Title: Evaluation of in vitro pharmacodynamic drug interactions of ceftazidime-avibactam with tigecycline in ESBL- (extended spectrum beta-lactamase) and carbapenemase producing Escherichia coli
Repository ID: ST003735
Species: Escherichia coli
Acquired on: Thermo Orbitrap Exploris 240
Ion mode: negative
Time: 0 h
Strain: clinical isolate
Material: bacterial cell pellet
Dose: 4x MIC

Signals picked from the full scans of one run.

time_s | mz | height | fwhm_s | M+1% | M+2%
88 | 191.1080 | 2.8e5 | 3 | - | -
88 | 756.5542 | 2.6e5 | 22 | 58 | -
88 | 732.5456 | 2.0e5 | 16 | - | -
88 | 356.1722 | 1.6e5 | 6 | - | -
88 | 389.1646 | 1.4e5 | 5 | - | -
88 | 77.8884 | 8.7e4 | 18 | - | -
88 | 381.2323 | 8.3e4 | 6 | - | -
89 | 309.1706 | 1.2e6 | 6 | 23 | -
89 | 744.5528 | 5.9e5 | 22 | - | -
89 | 76.4999 | 3.9e5 | 4 | - | -
89 | 675.4742 | 3.6e5 | 21 | - | -
89 | 79.9438 | 3.4e5 | 4 | - | -
89 | 199.1342 | 2.0e5 | 12 | - | -
89 | 267.1968 | 1.7e5 | 6 | - | -
89 | 277.1846 | 1.6e5 | 6 | - | -
89 | 257.2125 | 1.1e5 | 9 | - | -
90 | 133.0522 | 1.8e6 | 2 | - | -
90 | 109.0409 | 1.7e6 | 2 | - | -
90 | 186.0788 | 1.6e6 | 2 | - | -
90 | 171.0679 | 1.6e6 | 2 | - | -
90 | 172.0631 | 1.6e6 | 2 | - | -
90 | 92.0255 | 1.5e6 | 2 | - | -
90 | 157.0522 | 1.5e6 | 2 | - | -
90 | 91.0303 | 1.4e6 | 2 | - | -
90 | 163.0628 | 1.4e6 | 2 | - | -
90 | 121.0521 | 1.4e6 | 2 | - | -
90 | 213.0897 | 1.3e6 | 2 | - | -
90 | 118.0412 | 1.2e6 | 2 | - | -
90 | 159.0679 | 1.2e6 | 2 | - | -
90 | 198.0787 | 1.1e6 | 2 | - | -
90 | 130.0413 | 1.1e6 | 2 | - | -
90 | 132.0569 | 1.1e6 | 2 | - | -
90 | 225.0896 | 8.8e5 | 5 | - | -
90 | 124.0518 | 8.7e5 | 2 | - | -
90 | 68.0143 | 8.3e5 | 2 | - | -
90 | 184.0630 | 7.2e5 | 2 | - | -
90 | 147.0678 | 7.2e5 | 2 | - | -
90 | 252.1005 | 7.2e5 | 5 | - | -
90 | 82.0412 | 6.5e5 | 2 | - | -
90 | 65.9986 | 6.5e5 | 2 | - | -
90 | 205.0733 | 6.2e5 | 2 | - | -
90 | 173.0835 | 5.3e5 | 2 | - | -
90 | 210.0787 | 5.3e5 | 5 | - | -
90 | 237.0896 | 5.3e5 | 4 | - | -
90 | 99.0201 | 5.0e5 | 2 | - | -
90 | 196.0631 | 4.8e5 | 6 | - | -
90 | 175.0627 | 4.8e5 | 2 | - | -
90 | 161.0835 | 4.7e5 | 2 | - | -
90 | 158.0474 | 4.6e5 | 6 | - | -
90 | 227.1053 | 4.6e5 | 2 | - | -
90 | 239.1053 | 4.6e5 | 4 | - | -
90 | 134.0362 | 4.6e5 | 2 | - | -
90 | 105.0460 | 4.6e5 | 2 | - | -
90 | 107.0252 | 4.5e5 | 8 | - | -
90 | 212.0944 | 4.3e5 | 6 | - | -
90 | 211.0740 | 4.2e5 | 5 | - | -
90 | 177.0784 | 4.1e5 | 5 | - | -
90 | 188.0944 | 4.0e5 | 4 | - | -
90 | 183.0678 | 3.7e5 | 6 | - | -
90 | 169.0522 | 3.6e5 | 6 | - | -
90 | 144.0569 | 3.5e5 | 5 | - | -
90 | 190.0737 | 3.2e5 | 6 | - | -
90 | 174.0787 | 3.2e5 | 5 | - | -
90 | 189.0784 | 3.2e5 | 2 | - | -
90 | 143.0365 | 3.2e5 | 5 | - | -
90 | 266.1161 | 3.1e5 | 4 | - | -
90 | 185.0835 | 3.1e5 | 2 | - | -
90 | 214.0737 | 3.1e5 | 2 | - | -
90 | 240.1006 | 3.0e5 | 4 | - | -
90 | 199.0740 | 3.0e5 | 5 | - | -
90 | 155.0366 | 3.0e5 | 6 | - | -
90 | 223.0740 | 2.9e5 | 6 | - | -
90 | 95.0252 | 2.9e5 | 14 | - | -
90 | 264.1006 | 2.8e5 | 4 | - | -
90 | 201.0896 | 2.6e5 | 3 | - | -
90 | 182.0474 | 2.5e5 | 4 | - | -
90 | 161.0471 | 2.5e5 | 9 | - | -
90 | 162.0788 | 2.5e5 | 4 | - | -
90 | 251.1053 | 2.5e5 | 7 | - | -
90 | 228.0893 | 2.4e5 | 5 | - | -
90 | 160.0631 | 2.4e5 | 3 | - | -
90 | 187.0739 | 2.3e5 | 5 | - | -
90 | 170.0474 | 2.2e5 | 6 | - | -
90 | 188.0580 | 2.2e5 | 10 | - | -
90 | 164.0468 | 2.1e5 | 4 | - | -
90 | 160.0519 | 2.0e5 | 9 | - | -
90 | 165.0783 | 1.9e5 | 4 | - | -
90 | 156.0570 | 1.8e5 | 12 | - | -
90 | 241.0846 | 1.7e5 | 4 | - | -
90 | 135.0314 | 1.6e5 | 4 | - | -
90 | 241.1205 | 1.5e5 | 7 | - | -
90 | 254.1162 | 1.4e5 | 9 | - | -
90 | 313.2388 | 1.1e5 | 11 | - | -
90 | 653.9491 | 7.2e4 | 4 | - | -
91 | 243.1967 | 5.3e5 | 5 | 13 | -
91 | 83.0584 | 4.6e5 | 5 | - | -
91 | 241.1811 | 4.2e5 | 6 | - | -
91 | 85.9490 | 1.3e5 | 4 | - | -
91 | 182.9888 | 1.1e5 | 19 | - | -
91 | 111.0359 | 1.0e5 | 19 | - | -
91 | 197.1549 | 9.0e4 | 11 | - | -
91 | 341.2702 | 8.2e4 | 12 | - | -
91 | 295.1377 | 8.1e4 | 6 | - | -
91 | 116.9287 | 1.9e6 | 19 | - | -
91 | 249.1134 | 1.5e6 | 6 | 13 | -
91 | 239.1291 | 2.7e5 | 9 | - | -
91 | 666.9570 | 2.5e5 | 21 | - | -
91 | 229.1811 | 2.0e5 | 4 | - | -
91 | 305.1270 | 1.9e5 | 7 | - | -
91 | 168.1032 | 1.7e5 | 3 | - | -
92 | 185.1185 | 5.6e5 | 6 | - | -
92 | 270.2076 | 2.5e5 | 7 | - | -
92 | 83.1699 | 2.5e5 | 4 | - | -
92 | 102.0643 | 9.4e4 | 20 | - | -
93 | 91.0303 | 1.7e6 | 3 | - | -
93 | 186.0787 | 1.6e6 | 3 | - | -
93 | 133.0521 | 1.6e6 | 3 | - | -
93 | 131.0364 | 1.4e6 | 3 | - | -
93 | 130.0412 | 1.3e6 | 3 | - | -
93 | 109.0408 | 1.3e6 | 4 | - | -
93 | 147.0678 | 1.2e6 | 3 | - | -
93 | 132.0569 | 1.1e6 | 3 | - | -
93 | 120.0568 | 1.1e6 | 3 | - | -
93 | 159.0678 | 1.0e6 | 4 | - | -
93 | 118.0412 | 9.7e5 | 3 | - | -
93 | 121.0521 | 9.0e5 | 3 | - | -
93 | 124.0518 | 8.6e5 | 4 | - | -
93 | 82.0412 | 6.5e5 | 3 | - | -
93 | 122.0361 | 6.3e5 | 4 | - | -
93 | 236.0965 | 5.4e5 | 4 | - | -
93 | 148.0518 | 4.8e5 | 5 | - | -
93 | 136.0518 | 4.8e5 | 3 | - | -
93 | 97.0408 | 4.6e5 | 3 | - | -
93 | 134.0361 | 3.9e5 | 3 | - | -
93 | 96.0568 | 3.3e5 | 6 | - | -
93 | 215.1654 | 3.1e5 | 9 | - | -
93 | 105.0460 | 3.0e5 | 3 | - | -
93 | 295.1553 | 2.8e5 | 4 | - | -
93 | 149.0470 | 2.7e5 | 11 | - | -
93 | 241.1448 | 2.5e5 | 13 | - | -
93 | 187.0628 | 2.5e5 | 5 | - | -
93 | 277.1447 | 2.4e5 | 7 | - | -
93 | 119.0365 | 2.1e5 | 9 | - | -
93 | 85.9997 | 1.8e5 | 15 | - | -
93 | 787.5492 | 1.6e5 | 6 | 66 | -
93 | 355.1954 | 1.1e5 | 8 | - | -
93 | 271.1189 | 1.1e5 | 5 | - | -
93 | 661.9607 | 8.9e4 | 4 | - | -
93 | 79.9438 | 1.9e6 | 4 | - | -
93 | 83.0584 | 1.4e6 | 4 | - | -
93 | 92.0255 | 1.2e6 | 4 | - | -
93 | 255.1240 | 1.2e6 | 4 | 13 | -
93 | 761.5333 | 1.1e6 | 7 | 50 | 16
93 | 759.5174 | 7.0e5 | 5 | 57 | -
93 | 80.0553 | 5.6e5 | 4 | - | -
93 | 771.5177 | 5.2e5 | 4 | 39 | -
93 | 743.4867 | 4.4e5 | 4 | 54 | -
93 | 279.1604 | 3.2e5 | 4 | - | -
93 | 85.9491 | 2.3e5 | 3 | - | -
93 | 695.9926 | 2.2e5 | 19 | - | -
93 | 341.1794 | 1.7e5 | 4 | - | -
93 | 787.5121 | 1.7e5 | 4 | - | -
93 | 249.1532 | 1.5e5 | 6 | - | -
93 | 60.0185 | 1.4e5 | 5 | - | -
93 | 285.2074 | 1.3e5 | 9 | - | -
93 | 298.1299 | 1.2e5 | 25 | - | -
93 | 179.8736 | 1.2e5 | 3 | - | -
93 | 769.5023 | 1.1e5 | 5 | - | -
93 | 719.2210 | 1.0e5 | 4 | - | -
93 | 195.1392 | 8.9e4 | 5 | - | -
94 | 845.6574 | 1.4e6 | 5 | 66 | 19
94 | 763.5127 | 1.3e6 | 4 | 52 | -
94 | 665.4396 | 1.3e6 | 3 | 32 | -
94 | 761.4976 | 1.0e6 | 4 | 46 | -
94 | 99.0201 | 9.0e5 | 4 | - | -
94 | 67.0302 | 7.9e5 | 3 | - | -
94 | 90.0099 | 6.6e5 | 5 | - | -
94 | 69.0095 | 5.9e5 | 3 | - | -
94 | 104.0256 | 5.5e5 | 9 | - | -
94 | 731.4865 | 4.9e5 | 4 | 43 | -
94 | 728.0116 | 4.3e5 | 20 | - | -
94 | 66.0179 | 3.9e5 | 3 | - | -
94 | 705.4709 | 3.6e5 | 4 | - | -
94 | 671.4658 | 3.3e5 | 4 | - | -
94 | 79.0302 | 3.1e5 | 4 | - | -
94 | 663.4241 | 3.0e5 | 3 | - | -
94 | 72.9932 | 2.0e5 | 6 | - | -
94 | 692.9726 | 1.9e5 | 20 | - | -
94 | 777.5943 | 1.4e5 | 3 | - | -
94 | 135.0202 | 1.2e5 | 4 | - | -
95 | 209.1549 | 2.0e6 | 4 | 14 | -
95 | 735.4815 | 1.2e6 | 3 | 32 | -
95 | 789.5283 | 9.5e5 | 4 | 48 | -
95 | 200.9995 | 8.0e5 | 3 | - | -
95 | 645.4499 | 5.2e5 | 3 | - | -
95 | 285.1344 | 3.5e5 | 3 | - | -
95 | 673.4806 | 2.6e5 | 3 | - | -
95 | 202.9967 | 2.1e5 | 3 | - | -
95 | 269.1396 | 2.0e6 | 3 | 15 | -
95 | 76.5000 | 1.9e6 | 2 | - | -
